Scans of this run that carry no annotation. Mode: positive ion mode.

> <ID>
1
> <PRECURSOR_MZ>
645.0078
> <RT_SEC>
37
[271.0823,4067]
[384.8945,2968]
[440.8941,3299]
[481.1911,3407]
[519.0075,2309]
[525.1109,2199]
[545.9462,2309]
[554.9588,2859]
[578.4373,3519]
[587.1345,3188]
[597.0677,2528]
[599.0247,3299]
[618.9777,2748]
[645.0078,10000]

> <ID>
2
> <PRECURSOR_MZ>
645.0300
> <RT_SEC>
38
[282.9186,10000]
[333.9507,6571]
[339.7997,8855]
[364.9263,7144]
[378.9883,6002]
[471.2163,6002]
[497.4714,7430]
[498.9029,5716]
[521.9934,8289]
[546.3560,6571]
[557.7338,7144]
[559.8377,6571]
[601.4283,8855]
[604.9833,5716]

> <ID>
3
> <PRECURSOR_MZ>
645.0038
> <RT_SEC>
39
[233.0858,3199]
[336.1370,4931]
[357.8201,3599]
[384.7160,3199]
[482.9028,5198]
[493.8508,3998]
[540.8515,3866]
[542.2884,4532]
[558.7820,3466]
[568.7606,3331]
[584.8786,3331]
[603.0235,3466]
[642.1646,4265]
[645.0042,10000]

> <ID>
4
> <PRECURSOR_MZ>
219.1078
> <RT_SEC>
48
[84.9584,5778]
[130.9983,4666]
[149.0118,10000]
[195.0171,6889]
[217.0143,4444]
[217.1037,9332]
[219.1039,9776]

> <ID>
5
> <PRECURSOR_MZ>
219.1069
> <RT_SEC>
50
[93.0691,2784]
[136.1258,3300]
[138.1403,3609]
[148.1163,2372]
[193.1261,2476]
[194.9867,3300]
[195.0159,1856]
[200.1431,3505]
[217.1022,10000]

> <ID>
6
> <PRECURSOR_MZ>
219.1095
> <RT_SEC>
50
[112.9749,2434]
[190.9633,3479]
[197.9279,2347]
[217.1012,10000]
[219.1117,5476]

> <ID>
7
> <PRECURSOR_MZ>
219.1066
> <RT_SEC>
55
[90.9753,7095]
[97.9943,3721]
[131.0009,2908]
[135.0470,2559]
[141.9804,3604]
[154.9402,2094]
[157.1158,2559]
[188.9163,2559]
[217.1025,10000]

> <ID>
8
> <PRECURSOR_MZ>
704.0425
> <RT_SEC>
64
[135.0040,748]
[275.9354,748]
[360.8607,898]
[435.4522,1078]
[474.9589,479]
[487.7933,509]
[523.6606,688]
[550.7918,599]
[552.0068,778]
[643.9268,569]
[644.0084,10000]

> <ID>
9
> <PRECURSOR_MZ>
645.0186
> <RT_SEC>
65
[96.0791,1435]
[317.8975,2407]
[352.7968,1157]
[402.7952,1157]
[431.0403,1064]
[442.8448,1388]
[469.0169,1204]
[560.9045,1157]
[594.9080,1852]
[598.7997,1064]
[620.1521,972]
[631.7023,1388]
[641.9745,1018]
[645.0096,10000]

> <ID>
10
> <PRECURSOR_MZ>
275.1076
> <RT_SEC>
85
[177.1267,880]
[204.1544,733]
[221.9312,616]
[232.9267,762]
[259.1132,2551]
[268.9174,821]
[275.1089,10000]

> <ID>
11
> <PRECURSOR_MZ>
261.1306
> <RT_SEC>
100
[165.1592,737]
[167.0197,1091]
[178.9420,797]
[194.9472,590]
[215.0951,531]
[235.0252,885]
[261.1270,10000]

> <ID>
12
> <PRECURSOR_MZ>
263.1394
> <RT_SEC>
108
[79.0199,747]
[168.0200,452]
[174.0068,769]
[222.9497,656]
[261.1296,10000]
[261.1825,769]

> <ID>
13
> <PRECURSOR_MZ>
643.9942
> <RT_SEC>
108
[276.9455,6363]
[292.9812,7501]
[339.7978,4772]
[474.9991,5228]
[483.7673,10000]
[499.0254,5908]
[534.0063,5000]
[534.7791,5228]
[537.6251,5000]
[554.8177,5000]
[569.9402,4772]
[603.0385,5000]

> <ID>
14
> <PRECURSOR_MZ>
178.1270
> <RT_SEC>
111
[89.0609,3147]
[91.0527,10000]
[120.0333,6850]
[149.0119,6110]

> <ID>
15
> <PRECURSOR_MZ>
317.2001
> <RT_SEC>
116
[87.0438,7402]
[89.0552,886]
[113.0613,800]
[133.0873,914]
[157.0673,771]
[158.9270,771]
[175.0985,5259]
[217.8219,1028]
[254.1273,1028]
[263.1487,10000]
[276.1031,1200]
[281.1597,2285]
[283.1609,771]
[307.8995,1057]

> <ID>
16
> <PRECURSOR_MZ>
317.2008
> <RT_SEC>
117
[87.0448,5596]
[89.0529,866]
[131.0748,1460]
[133.0834,1312]
[157.0872,1609]
[158.9948,990]
[175.0950,4678]
[236.9350,966]
[245.1374,891]
[256.9129,743]
[257.0700,817]
[263.1474,10000]
[264.1499,1015]
[282.1638,792]

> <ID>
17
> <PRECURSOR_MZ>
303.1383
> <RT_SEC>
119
[113.0609,9611]
[215.0658,10000]
[217.0062,9230]
[225.9526,6925]
[281.9116,7305]
[297.0364,8075]
[297.1388,6155]

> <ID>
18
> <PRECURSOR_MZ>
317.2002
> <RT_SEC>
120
[87.0435,10000]
[133.0878,1144]
[175.0953,3628]
[176.0968,2181]
[177.0560,691]
[219.1260,734]
[222.9408,713]
[231.0839,756]
[261.0629,778]
[263.1516,4167]
[264.1502,1426]
[281.1568,1771]
[282.1625,929]
[297.1738,907]

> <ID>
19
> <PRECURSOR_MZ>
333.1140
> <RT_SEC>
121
[150.9542,682]
[195.0077,555]
[201.0358,606]
[208.9318,555]
[209.0307,480]
[220.1118,833]
[224.9419,732]
[255.2299,581]
[259.1168,505]
[266.3092,1212]
[282.0182,707]
[289.0175,757]
[333.1142,10000]

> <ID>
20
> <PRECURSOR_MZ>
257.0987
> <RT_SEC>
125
[117.0877,276]
[122.0627,230]
[140.0662,299]
[192.7757,264]
[205.0576,391]
[210.9224,241]
[213.1554,253]
[223.1208,218]
[230.0471,322]
[233.0249,345]
[239.1471,1011]
[240.1470,310]
[255.0650,368]
[257.0980,10000]

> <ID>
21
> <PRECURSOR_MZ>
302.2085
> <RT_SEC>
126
[89.0593,3359]
[90.0636,154]
[107.0692,161]
[133.0849,3831]
[134.0899,219]
[177.1116,1450]
[178.1145,130]
[195.1233,264]
[221.1358,200]
[239.1464,212]
[283.1743,10000]
[284.1775,2402]
[285.1814,511]
[300.2017,200]

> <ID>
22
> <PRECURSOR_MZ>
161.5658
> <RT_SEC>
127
[84.9605,1635]
[100.9894,1830]
[104.0312,4578]
[119.0004,1765]
[126.0446,1504]
[132.9663,2289]
[135.0459,1308]
[139.0097,2354]
[139.0539,9675]
[148.0571,10000]
[149.0659,2942]

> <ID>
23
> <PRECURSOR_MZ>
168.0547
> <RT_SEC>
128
[84.9605,736]
[102.9707,669]
[116.9620,602]
[120.0290,1104]
[125.9839,535]
[130.0518,1538]
[139.0508,4783]
[143.9851,1639]
[146.0385,1237]
[148.0565,2307]
[150.9043,1137]
[151.0943,870]
[164.0519,1371]
[168.0538,10000]

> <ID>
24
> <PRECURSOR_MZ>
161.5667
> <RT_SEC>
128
[100.9931,1188]
[114.9683,1066]
[126.0453,3115]
[135.0490,2376]
[139.0523,10000]
[139.9838,861]
[140.0536,2376]
[145.0158,1311]
[148.0571,3933]
[155.0193,1066]

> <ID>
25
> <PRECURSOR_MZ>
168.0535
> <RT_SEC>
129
[84.9597,2413]
[85.9460,497]
[102.9699,597]
[125.9831,1343]
[126.0427,1517]
[139.0518,3633]
[143.9439,846]
[143.9968,1343]
[150.9905,721]
[151.0907,1244]
[168.0532,10000]

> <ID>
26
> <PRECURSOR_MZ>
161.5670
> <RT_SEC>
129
[113.0360,6191]
[118.9872,3809]
[139.0514,10000]
[145.0168,5237]
[148.0533,8218]
[149.0583,2976]

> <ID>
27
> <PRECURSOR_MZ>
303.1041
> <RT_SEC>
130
[89.0609,3779]
[133.0900,8169]
[156.0730,1708]
[198.9843,1708]
[217.0758,1951]
[223.7847,2439]
[259.1476,2195]
[263.0131,2500]
[271.9668,1951]
[281.0007,2134]
[283.1761,1586]
[284.1761,9512]
[285.1765,3660]
[303.1024,10000]

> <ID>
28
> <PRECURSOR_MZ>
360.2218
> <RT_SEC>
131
[87.0448,7759]
[89.0617,1721]
[131.0688,2922]
[148.9925,1039]
[175.0924,1655]
[201.1213,1039]
[219.1222,6265]
[222.1490,1104]
[245.1323,1006]
[307.1747,10000]
[308.1756,2111]
[309.1797,1071]
[325.1867,3052]
[342.2065,2175]

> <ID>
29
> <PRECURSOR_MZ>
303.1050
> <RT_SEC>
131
[133.0835,1134]
[177.1151,1289]
[181.0269,980]
[196.1312,1289]
[211.1441,1340]
[230.9263,1185]
[253.8819,1649]
[257.0204,1083]
[275.1046,1804]
[284.1806,3970]
[285.1740,2113]
[301.1996,1185]
[303.1039,10000]

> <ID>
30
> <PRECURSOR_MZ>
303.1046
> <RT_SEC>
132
[89.0582,1974]
[99.0430,1514]
[139.1108,1578]
[185.1214,3027]
[210.9265,1053]
[231.0662,1710]
[239.0220,2764]
[245.0536,2566]
[253.0412,1514]
[261.1004,1908]
[284.1862,1776]
[303.1053,10000]

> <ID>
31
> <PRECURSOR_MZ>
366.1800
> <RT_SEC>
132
[97.1037,1458]
[185.8309,1458]
[195.9784,916]
[232.9378,916]
[247.9888,780]
[277.0898,984]
[289.2018,1119]
[303.1209,1119]
[305.2137,1119]
[321.1258,1763]
[326.2180,814]
[347.1653,10000]
[362.1900,1017]
[366.1831,6512]

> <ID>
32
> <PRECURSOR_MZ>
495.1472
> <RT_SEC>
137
[115.0381,1262]
[142.0698,851]
[157.0165,947]
[177.1080,947]
[248.0868,789]
[252.9226,851]
[271.0355,820]
[323.6945,820]
[339.8546,1262]
[346.4299,947]
[387.0154,1262]
[434.9315,820]
[449.7920,1136]
[495.1469,10000]

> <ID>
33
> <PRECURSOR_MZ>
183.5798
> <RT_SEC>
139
[109.0996,1208]
[112.0341,1517]
[126.0428,3250]
[139.0506,3591]
[141.9605,867]
[148.0567,2570]
[159.9642,1269]
[161.0650,10000]
[162.0633,1052]
[162.8172,1083]
[163.0270,4953]
[175.0316,836]
[181.0411,1362]
[182.0377,1269]

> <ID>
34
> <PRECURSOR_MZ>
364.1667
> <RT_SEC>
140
[305.1560,7012]
[364.1648,10000]

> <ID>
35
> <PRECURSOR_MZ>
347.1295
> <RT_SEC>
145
[164.0788,682]
[178.1080,1071]
[246.8939,682]
[263.0149,942]
[271.1887,974]
[275.0977,1169]
[284.1746,876]
[287.0733,1006]
[287.8763,942]
[303.0938,1201]
[320.2891,1136]
[328.2021,1266]
[345.1514,1526]
[347.1331,10000]

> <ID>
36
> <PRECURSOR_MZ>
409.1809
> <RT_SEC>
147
[175.1014,150]
[179.9779,150]
[198.1122,142]
[231.0899,142]
[233.0578,146]
[233.0917,158]
[251.0858,287]
[305.1561,329]
[333.3134,154]
[349.1759,237]
[363.1694,196]
[385.9804,217]
[407.1889,10000]
[409.1833,5210]

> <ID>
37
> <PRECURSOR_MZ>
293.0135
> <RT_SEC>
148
[97.0677,686]
[108.0753,490]
[195.1174,883]
[201.0135,784]
[208.0088,907]
[221.8152,417]
[271.0292,466]
[274.1034,392]
[278.0541,711]
[293.0103,10000]

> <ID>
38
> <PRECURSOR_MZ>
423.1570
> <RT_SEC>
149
[163.0259,484]
[177.0477,469]
[207.0582,560]
[277.0909,499]
[317.0703,529]
[328.9843,484]
[331.2082,469]
[339.2221,499]
[359.2525,545]
[363.1620,696]
[364.1613,832]
[421.1160,787]
[421.1701,10000]
[423.1580,8320]

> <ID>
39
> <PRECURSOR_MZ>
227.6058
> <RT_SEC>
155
[133.9848,758]
[135.0462,744]
[145.0163,2903]
[161.0647,3532]
[163.0291,2088]
[167.0192,715]
[175.0854,787]
[181.0379,2431]
[183.0779,5866]
[189.0413,2302]
[205.0927,10000]
[207.0548,5963]
[215.0576,701]
[225.0610,1416]

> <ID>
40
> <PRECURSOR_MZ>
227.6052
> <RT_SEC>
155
[89.0583,1147]
[139.0525,2378]
[145.0152,1656]
[161.0654,2993]
[163.0276,6180]
[181.0424,1975]
[183.0777,4670]
[186.9563,1232]
[189.0458,1592]
[205.0396,1083]
[205.0908,10000]
[207.0513,6287]
[208.0559,1678]
[225.0650,2167]

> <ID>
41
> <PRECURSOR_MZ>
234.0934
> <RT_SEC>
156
[117.0407,2131]
[126.0465,1770]
[130.1099,1869]
[138.0409,1869]
[147.0382,787]
[148.0564,984]
[161.0632,1770]
[174.0607,1869]
[177.0366,721]
[183.0763,1246]
[205.0307,754]
[205.0915,2820]
[214.9928,820]
[234.0929,10000]

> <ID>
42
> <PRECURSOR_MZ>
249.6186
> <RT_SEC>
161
[89.0599,2429]
[126.0424,1398]
[145.0188,3006]
[161.0606,2132]
[163.0284,3862]
[181.0366,2413]
[183.0763,1993]
[189.0438,2272]
[196.0891,1905]
[205.0910,6538]
[207.0513,5960]
[225.0630,1363]
[227.1031,10000]
[233.0701,3060]

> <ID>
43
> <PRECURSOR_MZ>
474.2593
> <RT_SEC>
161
[87.0443,218]
[89.0596,3657]
[131.0699,186]
[133.0855,3804]
[134.0881,221]
[177.1115,1869]
[221.1378,511]
[265.1628,340]
[309.1901,220]
[327.1991,161]
[371.2254,229]
[415.2520,257]
[459.2796,10000]
[460.2832,1229]

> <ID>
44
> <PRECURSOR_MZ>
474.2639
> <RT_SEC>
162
[87.0435,229]
[89.0597,3716]
[103.0393,201]
[131.0696,170]
[133.0855,3682]
[134.0901,224]
[177.1123,1802]
[221.1383,632]
[265.1642,278]
[283.1737,167]
[371.2277,191]
[415.2534,324]
[459.2799,10000]
[460.2847,1433]

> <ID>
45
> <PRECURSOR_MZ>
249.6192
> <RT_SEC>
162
[139.0516,1041]
[145.0167,1365]
[151.9136,700]
[161.0657,1758]
[163.0276,1878]
[183.0764,2236]
[189.0404,1501]
[196.0901,939]
[197.0880,785]
[205.0914,2714]
[207.0523,1929]
[218.0975,939]
[227.1033,10000]
[233.0686,3056]

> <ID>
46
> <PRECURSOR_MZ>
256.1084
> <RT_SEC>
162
[89.0569,1771]
[147.0408,3093]
[161.0642,1292]
[165.0307,1051]
[174.0721,2312]
[183.0807,2222]
[197.1189,1141]
[204.0769,1652]
[205.0155,1292]
[205.1026,1742]
[209.0325,961]
[225.0804,871]
[252.9519,841]
[256.1071,10000]

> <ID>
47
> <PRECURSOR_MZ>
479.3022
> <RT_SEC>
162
[89.0597,4812]
[133.0855,5396]
[134.0884,825]
[177.1116,2400]
[178.1149,324]
[221.1377,685]
[265.1650,358]
[371.2264,379]
[415.2531,313]
[459.2794,10000]
[460.2831,3599]
[461.2858,727]
[476.3067,5190]
[477.3105,1886]

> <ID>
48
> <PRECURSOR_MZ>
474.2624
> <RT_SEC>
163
[87.0437,263]
[89.0596,3867]
[103.0384,399]
[133.0858,4272]
[177.1125,1566]
[221.1392,648]
[239.1523,147]
[265.1657,318]
[309.1895,252]
[327.2006,210]
[371.2302,334]
[415.2523,317]
[459.2804,10000]
[460.2835,1271]

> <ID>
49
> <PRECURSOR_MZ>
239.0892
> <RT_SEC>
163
[90.0954,777]
[131.0486,576]
[166.9811,551]
[177.1082,677]
[177.9777,677]
[180.1052,526]
[239.0883,10000]

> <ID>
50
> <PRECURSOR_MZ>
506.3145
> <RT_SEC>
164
[89.0581,1290]
[103.0379,5635]
[131.0658,1241]
[133.0867,2456]
[191.0919,1514]
[279.1187,1340]
[383.2308,1985]
[416.2670,2010]
[427.2535,1315]
[441.2388,1687]
[451.2135,1340]
[487.2368,6528]
[488.2373,1663]
[504.2704,10000]

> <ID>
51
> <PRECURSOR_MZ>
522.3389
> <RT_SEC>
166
[87.0440,300]
[89.0596,4207]
[133.0856,4636]
[134.0889,267]
[177.1118,1874]
[221.1370,610]
[265.1635,363]
[415.2538,244]
[459.2810,318]
[503.3066,10000]
[504.3099,2134]
[505.3131,560]
[520.3329,9019]
[522.3387,543]

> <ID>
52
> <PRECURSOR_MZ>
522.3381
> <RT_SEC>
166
[87.0438,379]
[89.0597,4299]
[133.0854,4695]
[134.0900,321]
[177.1116,2117]
[221.1378,610]
[265.1635,442]
[309.1909,334]
[459.2808,264]
[503.3057,10000]
[504.3092,2122]
[505.3109,615]
[520.3324,9409]
[522.3383,496]

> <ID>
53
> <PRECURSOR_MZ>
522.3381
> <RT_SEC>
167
[87.0440,374]
[89.0597,4333]
[133.0854,4626]
[134.0883,311]
[177.1116,2086]
[221.1383,646]
[265.1639,367]
[309.1895,324]
[459.2794,316]
[503.3062,10000]
[504.3093,2231]
[505.3124,521]
[520.3328,9131]
[522.3400,405]

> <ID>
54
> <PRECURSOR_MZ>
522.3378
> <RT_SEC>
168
[87.0438,311]
[89.0595,4617]
[133.0855,4482]
[134.0890,366]
[177.1120,2064]
[221.1375,554]
[265.1640,369]
[309.1898,311]
[459.2802,271]
[503.3062,10000]
[504.3091,2080]
[505.3123,510]
[520.3326,8608]
[522.3390,521]

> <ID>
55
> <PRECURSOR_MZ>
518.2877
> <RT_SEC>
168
[87.0438,315]
[89.0597,3779]
[90.0637,192]
[103.0397,342]
[131.0710,190]
[133.0855,3987]
[134.0885,220]
[177.1118,1969]
[221.1374,585]
[265.1645,333]
[309.1867,218]
[459.2794,233]
[503.3059,10000]
[504.3087,1538]

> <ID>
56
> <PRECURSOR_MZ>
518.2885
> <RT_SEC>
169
[87.0447,463]
[89.0595,4380]
[103.0381,437]
[133.0853,4343]
[177.1112,2015]
[221.1392,470]
[265.1638,367]
[283.1745,223]
[309.1889,222]
[353.2137,208]
[459.2769,348]
[503.3061,10000]
[504.3080,1710]
[505.3151,261]

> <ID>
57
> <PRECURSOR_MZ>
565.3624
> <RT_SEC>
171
[87.0443,409]
[89.0597,4044]
[90.0628,285]
[133.0855,4765]
[134.0884,278]
[177.1119,2217]
[221.1366,645]
[265.1649,413]
[309.1890,284]
[503.3080,293]
[547.3323,10000]
[548.3360,2915]
[549.3364,613]
[565.3618,4132]

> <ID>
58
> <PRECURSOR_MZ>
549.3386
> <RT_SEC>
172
[87.0441,448]
[89.0597,6558]
[90.0638,435]
[133.0856,8423]
[134.0884,537]
[177.1116,4800]
[178.1146,412]
[221.1366,1340]
[265.1640,818]
[309.1915,576]
[353.2160,543]
[503.3095,540]
[547.3321,10000]
[549.3372,683]

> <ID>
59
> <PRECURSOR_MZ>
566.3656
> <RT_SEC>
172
[87.0436,231]
[89.0599,2532]
[133.0857,2834]
[134.0884,201]
[177.1116,1270]
[221.1382,429]
[265.1640,266]
[309.1899,224]
[503.3028,161]
[547.3324,6016]
[548.3353,1570]
[549.3387,374]
[564.3591,10000]
[566.3655,604]

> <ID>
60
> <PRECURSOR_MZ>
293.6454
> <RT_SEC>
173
[89.0592,1874]
[145.0173,2071]
[161.0653,2031]
[163.0262,1415]
[181.0380,1888]
[183.0784,1730]
[189.0455,1940]
[205.0899,2017]
[207.0536,3314]
[218.0981,3210]
[233.0692,2188]
[251.0825,5962]
[271.1303,10000]
[277.0956,1888]

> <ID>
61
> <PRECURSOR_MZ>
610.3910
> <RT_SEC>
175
[87.0441,184]
[89.0596,3154]
[90.0634,149]
[131.0705,220]
[133.0854,3672]
[134.0879,303]
[177.1123,1180]
[221.1366,435]
[265.1628,159]
[591.3588,4219]
[592.3625,1174]
[593.3654,276]
[608.3852,10000]
[610.3915,712]

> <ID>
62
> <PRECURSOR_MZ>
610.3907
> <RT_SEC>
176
[87.0440,241]
[89.0598,2047]
[131.0693,161]
[133.0856,2489]
[134.0889,182]
[177.1117,1064]
[221.1380,254]
[265.1644,173]
[353.2161,135]
[591.3589,4561]
[592.3608,1191]
[593.3633,247]
[608.3853,10000]
[610.3904,623]

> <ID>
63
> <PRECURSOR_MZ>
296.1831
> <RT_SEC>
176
[80.0538,2253]
[87.0453,487]
[89.0596,10000]
[90.0623,548]
[102.0686,1888]
[111.0719,995]
[124.0808,1523]
[133.0855,8232]
[134.0878,619]
[146.0919,1249]
[155.0995,1360]
[177.1109,3706]
[221.1377,955]
[237.0800,366]

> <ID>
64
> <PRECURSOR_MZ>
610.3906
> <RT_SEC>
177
[87.0441,212]
[89.0599,1985]
[133.0855,2227]
[134.0890,198]
[177.1117,1104]
[221.1369,278]
[265.1644,178]
[309.1906,139]
[353.2155,132]
[591.3581,4282]
[592.3615,1211]
[593.3643,243]
[608.3848,10000]
[610.3900,649]

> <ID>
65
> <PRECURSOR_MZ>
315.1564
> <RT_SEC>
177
[89.0594,766]
[133.0858,948]
[144.0790,383]
[181.0361,465]
[188.1014,456]
[189.0451,526]
[207.0520,784]
[218.0998,715]
[233.0685,572]
[251.0788,918]
[262.1281,392]
[277.0935,660]
[293.1436,1000]
[315.1562,10000]

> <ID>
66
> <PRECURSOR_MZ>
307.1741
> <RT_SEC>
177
[89.0611,8682]
[103.0731,3877]
[131.0642,3257]
[133.0864,6899]
[134.0865,2712]
[144.0723,10000]
[145.0746,3411]
[166.0873,4419]
[177.1118,6665]
[193.0652,3953]
[210.1086,4651]
[283.1620,2947]
[305.1544,3953]
[307.1723,5894]

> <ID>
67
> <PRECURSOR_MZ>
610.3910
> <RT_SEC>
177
[87.0441,195]
[89.0598,1919]
[133.0854,2046]
[134.0901,162]
[177.1119,988]
[221.1362,220]
[265.1657,222]
[309.1924,113]
[353.2161,121]
[591.3586,4277]
[592.3604,1129]
[593.3654,263]
[608.3854,10000]
[610.3912,586]

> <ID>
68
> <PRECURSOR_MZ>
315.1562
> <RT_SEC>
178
[89.0594,1411]
[163.0250,568]
[177.1129,776]
[189.0429,843]
[196.0848,623]
[205.0917,531]
[207.0560,818]
[233.0694,941]
[251.0829,1362]
[271.1302,599]
[277.0968,617]
[293.1424,1393]
[296.1830,544]
[315.1565,10000]

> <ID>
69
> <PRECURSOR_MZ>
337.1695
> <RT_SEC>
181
[89.0591,2524]
[133.0856,1570]
[144.0754,1365]
[166.0916,838]
[177.1124,850]
[188.1070,831]
[210.1202,922]
[233.0683,558]
[277.0948,986]
[315.1563,1361]
[318.1974,558]
[321.1227,861]
[329.1869,884]
[337.1689,10000]

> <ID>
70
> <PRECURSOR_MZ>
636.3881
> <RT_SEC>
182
[87.0418,571]
[89.0593,6618]
[131.0682,638]
[133.0850,10000]
[177.1126,4081]
[219.1133,549]
[221.1383,1017]
[265.1603,935]
[309.1906,942]
[327.2120,438]
[353.2087,630]
[441.2708,638]
[547.3345,1187]
[636.3896,3546]

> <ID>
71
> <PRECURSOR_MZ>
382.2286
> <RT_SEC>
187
[89.0598,10000]
[133.0854,4922]
[134.0883,663]
[144.0773,2605]
[166.0901,4714]
[177.1121,2898]
[178.1136,706]
[188.1024,1841]
[210.1160,2781]
[232.1279,1893]
[254.1443,1127]
[362.7251,1915]
[373.2133,3413]
[373.7166,1625]

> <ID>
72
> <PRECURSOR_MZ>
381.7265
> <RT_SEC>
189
[89.0597,10000]
[133.0854,6621]
[144.0766,1082]
[155.0964,1504]
[166.0912,2054]
[177.1117,3530]
[188.1034,2544]
[221.1395,1340]
[232.1312,1578]
[254.1328,707]
[362.2207,1007]
[362.7280,2000]
[373.2097,1266]
[373.7144,1157]

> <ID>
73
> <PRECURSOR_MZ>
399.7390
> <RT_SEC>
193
[80.0565,1945]
[89.0591,10000]
[103.0375,2603]
[124.0788,1331]
[131.0679,1331]
[133.0845,5176]
[177.1125,6489]
[199.1220,2062]
[221.1408,4226]
[243.1516,2749]
[265.1644,2632]
[384.2376,5645]
[384.7383,2632]
[392.7447,1331]

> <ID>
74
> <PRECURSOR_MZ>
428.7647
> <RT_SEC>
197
[80.0554,1500]
[87.0450,1598]
[89.0595,10000]
[102.0681,1223]
[103.0374,1058]
[133.0851,8906]
[146.0923,728]
[155.0993,3630]
[177.1115,7202]
[199.1275,1973]
[221.1389,3264]
[243.1461,728]
[265.1646,713]
[327.1906,615]

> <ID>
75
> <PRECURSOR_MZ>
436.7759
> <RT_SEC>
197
[87.0454,778]
[89.0598,8877]
[102.0690,1267]
[133.0859,10000]
[146.0926,854]
[155.0990,2920]
[166.0896,803]
[177.1125,7070]
[199.1265,2256]
[221.1387,2605]
[243.1523,1597]
[265.1625,922]
[428.2619,1885]
[428.7614,989]

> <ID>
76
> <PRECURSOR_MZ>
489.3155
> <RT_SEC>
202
[89.0596,10000]
[133.0853,8950]
[144.0780,1343]
[177.1117,5376]
[199.1249,1835]
[210.1158,1466]
[221.1395,3191]
[243.1509,1884]
[265.1639,1830]
[472.2852,3198]
[472.7904,2074]
[480.8037,5127]
[481.3016,2374]
[483.2802,2817]

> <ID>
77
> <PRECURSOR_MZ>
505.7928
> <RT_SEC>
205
[80.0532,768]
[87.0416,741]
[89.0597,9873]
[133.0867,10000]
[155.1003,1107]
[166.0910,714]
[177.1116,5483]
[188.1036,830]
[199.1293,1196]
[221.1389,2107]
[239.1496,804]
[243.1510,1071]
[309.1906,732]
[406.2453,732]

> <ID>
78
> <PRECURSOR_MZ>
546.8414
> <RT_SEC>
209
[87.0450,2202]
[89.0594,7349]
[133.0854,10000]
[155.0997,924]
[166.0883,761]
[175.0965,909]
[177.1121,5020]
[199.1268,2498]
[221.1392,3113]
[243.1514,1530]
[265.1651,1582]
[538.3303,1116]
[545.2875,1863]
[546.8389,1449]

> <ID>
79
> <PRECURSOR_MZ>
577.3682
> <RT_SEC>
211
[89.0599,9253]
[133.0856,10000]
[166.0918,1794]
[177.1118,5518]
[221.1392,2625]
[232.1283,1799]
[560.3459,2117]
[560.8568,1565]
[568.8534,9653]
[569.3573,5137]
[569.8483,1682]
[571.3337,4246]
[571.8362,1777]
[577.3681,6802]

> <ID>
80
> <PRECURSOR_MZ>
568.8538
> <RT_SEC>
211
[89.0594,9741]
[102.0675,1367]
[124.0802,1281]
[131.0700,1406]
[133.0854,10000]
[166.0881,1186]
[175.0971,1493]
[177.1107,5654]
[221.1378,3425]
[243.1530,1964]
[265.1649,3284]
[560.3452,1445]
[567.3041,1885]
[568.8570,1956]

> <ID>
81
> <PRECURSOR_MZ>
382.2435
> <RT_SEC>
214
[85.0286,331]
[93.0695,321]
[153.0908,396]
[169.1024,331]
[215.0424,396]
[215.1275,10000]
[216.1249,577]
[271.8909,396]
[331.2187,374]
[347.2079,4268]
[348.2080,1187]
[359.9893,342]
[365.2201,2396]
[366.2012,342]

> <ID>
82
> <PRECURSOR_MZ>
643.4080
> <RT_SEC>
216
[89.0597,5557]
[133.0848,7783]
[144.0776,1100]
[175.0986,1373]
[177.1122,3245]
[199.1274,914]
[276.1559,1212]
[626.3848,1385]
[634.8939,6978]
[635.3984,5825]
[635.9010,1584]
[636.3978,839]
[637.3722,3567]
[643.4062,10000]

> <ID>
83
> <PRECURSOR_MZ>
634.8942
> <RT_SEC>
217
[89.0582,10000]
[103.0753,1317]
[131.0698,1370]
[133.0856,7295]
[155.0999,2402]
[177.1121,4929]
[221.1387,3789]
[265.1577,1353]
[626.3660,1334]
[626.9083,1761]
[631.3596,1494]
[631.8599,1869]
[633.3414,2668]
[634.8954,4573]

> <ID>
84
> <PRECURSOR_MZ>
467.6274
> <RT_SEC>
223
[80.0566,1304]
[89.0608,2854]
[102.0661,1296]
[124.0812,999]
[133.0861,4045]
[155.1016,1453]
[166.0929,1385]
[177.1093,2117]
[199.1276,1438]
[215.1280,10000]
[221.1378,1743]
[259.1530,887]
[435.2573,2266]
[453.2697,1318]

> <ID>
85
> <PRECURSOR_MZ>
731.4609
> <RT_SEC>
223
[89.0596,3018]
[133.0850,5537]
[134.0864,690]
[155.1006,883]
[177.1155,1969]
[307.6726,652]
[339.7202,1100]
[722.9468,3516]
[723.4482,3401]
[723.9366,1752]
[724.4623,831]
[725.4268,754]
[725.9212,959]
[731.4592,10000]

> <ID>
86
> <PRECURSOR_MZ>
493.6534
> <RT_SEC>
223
[80.0545,1996]
[89.0595,8257]
[133.0846,10000]
[144.0731,2266]
[146.0929,2644]
[155.0985,3992]
[166.0898,3904]
[177.1115,6099]
[199.1289,2913]
[210.1178,3093]
[221.1376,6152]
[232.1285,3794]
[243.1550,2681]
[265.1657,2051]

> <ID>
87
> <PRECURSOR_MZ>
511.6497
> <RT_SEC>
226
[80.0549,1223]
[89.0597,4116]
[133.0856,4888]
[155.1002,1117]
[166.0907,1234]
[177.1116,3074]
[199.1277,1351]
[215.1273,10000]
[221.1359,1611]
[232.1316,1128]
[259.1515,1149]
[303.1782,1186]
[479.2871,2372]
[497.3022,2303]

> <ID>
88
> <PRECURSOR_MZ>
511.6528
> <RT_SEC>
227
[89.0598,4587]
[124.0819,1151]
[133.0857,4893]
[155.1007,1016]
[177.1098,4858]
[197.1171,673]
[199.1271,1133]
[210.1170,638]
[215.1278,10000]
[216.1328,638]
[221.1367,1630]
[479.2840,1884]
[497.2989,2905]
[498.3027,649]

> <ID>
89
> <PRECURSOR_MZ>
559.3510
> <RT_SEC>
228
[89.0596,838]
[133.0856,880]
[197.1166,381]
[215.1275,10000]
[216.1307,1292]
[259.1529,1248]
[303.1784,1171]
[347.2051,384]
[435.2573,326]
[523.3108,2566]
[524.3153,612]
[541.3209,3003]
[542.3239,834]
[559.3519,1962]

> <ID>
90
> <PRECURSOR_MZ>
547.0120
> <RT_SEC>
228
[87.0471,1570]
[89.0605,10000]
[102.0675,1129]
[131.0764,1199]
[133.0855,9521]
[146.0988,1164]
[155.1013,1305]
[177.1130,3420]
[196.0868,1517]
[210.1185,1464]
[221.1399,4038]
[243.1517,2292]
[265.1646,2117]
[309.1906,1693]

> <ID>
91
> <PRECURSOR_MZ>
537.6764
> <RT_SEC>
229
[80.0555,1003]
[87.0428,2173]
[89.0602,10000]
[124.0802,3765]
[133.0858,9229]
[146.0938,796]
[155.0997,3748]
[168.1067,987]
[177.1117,4709]
[215.1258,3865]
[221.1383,2671]
[243.1500,1152]
[265.1647,1045]
[523.3136,854]

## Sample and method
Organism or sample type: Homo sapiens
Mass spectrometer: maXis
Preparation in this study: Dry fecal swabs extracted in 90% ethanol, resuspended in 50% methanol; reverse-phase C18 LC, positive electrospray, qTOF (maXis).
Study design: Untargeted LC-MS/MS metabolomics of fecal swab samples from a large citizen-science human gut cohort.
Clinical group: unhealthy (not otherwise specified)
Material: feces
Extract: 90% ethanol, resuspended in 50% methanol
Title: AmericanGut3K dataset
Keywords: Fecal
Repository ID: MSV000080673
